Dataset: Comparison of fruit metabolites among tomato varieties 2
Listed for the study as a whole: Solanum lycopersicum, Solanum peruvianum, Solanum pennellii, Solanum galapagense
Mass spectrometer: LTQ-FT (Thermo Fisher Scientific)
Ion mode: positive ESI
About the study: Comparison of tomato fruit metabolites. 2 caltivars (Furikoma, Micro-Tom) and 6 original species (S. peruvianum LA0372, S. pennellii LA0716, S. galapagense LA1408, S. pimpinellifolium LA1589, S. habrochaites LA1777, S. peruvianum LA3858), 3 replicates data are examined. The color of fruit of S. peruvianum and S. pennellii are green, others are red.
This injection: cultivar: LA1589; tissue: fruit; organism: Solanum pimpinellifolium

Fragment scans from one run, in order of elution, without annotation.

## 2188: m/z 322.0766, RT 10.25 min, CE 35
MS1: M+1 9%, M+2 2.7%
Large (> 20 %)	130.0341

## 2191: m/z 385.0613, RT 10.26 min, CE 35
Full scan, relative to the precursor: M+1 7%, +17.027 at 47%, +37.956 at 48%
Large (> 20 %)	174.9525 192.9196
Medium (5–20 %)	139.1011 146.9331 157.0827 367.0296
Small (≤ 5 %)	216.2249

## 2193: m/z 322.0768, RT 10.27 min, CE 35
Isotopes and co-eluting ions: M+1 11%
Large (> 20 %)	130.0924

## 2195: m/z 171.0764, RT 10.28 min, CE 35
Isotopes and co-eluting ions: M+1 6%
Large (> 20 %)	125.1683 129.1402 153.0932
Medium (5–20 %)	72.9299
Small (≤ 5 %)	70.9638

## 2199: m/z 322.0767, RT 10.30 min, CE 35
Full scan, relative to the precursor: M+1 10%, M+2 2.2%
Large (> 20 %)	130.1466
Medium (5–20 %)	303.9062

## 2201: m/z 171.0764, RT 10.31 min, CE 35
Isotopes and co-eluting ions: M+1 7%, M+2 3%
Large (> 20 %)	72.0590 109.1046 125.0823 129.0475 138.8951 143.1523 153.1697 157.0024
Medium (5–20 %)	97.0085 106.8493

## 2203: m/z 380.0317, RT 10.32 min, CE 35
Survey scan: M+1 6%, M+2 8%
Large (> 20 %)	311.9282

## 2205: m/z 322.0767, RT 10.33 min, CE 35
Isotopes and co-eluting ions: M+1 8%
Large (> 20 %)	130.1278
Medium (5–20 %)	193.0509 304.0296
Small (≤ 5 %)	285.9875

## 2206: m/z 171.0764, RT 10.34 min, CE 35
Large (> 20 %)	89.0754
Medium (5–20 %)	109.0305 127.0770 139.1656 153.1036 157.9869
Small (≤ 5 %)	143.1846

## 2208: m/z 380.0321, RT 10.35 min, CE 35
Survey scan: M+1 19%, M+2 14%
Large (> 20 %)	311.9217

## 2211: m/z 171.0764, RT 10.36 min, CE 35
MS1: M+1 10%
Large (> 20 %)	89.1257 153.0946
Medium (5–20 %)	72.1035 125.1564 127.1362 129.0799 143.1173

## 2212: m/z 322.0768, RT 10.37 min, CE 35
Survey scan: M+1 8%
Large (> 20 %)	130.0863
Medium (5–20 %)	176.0937 193.0629 303.9747
Small (≤ 5 %)	285.9162
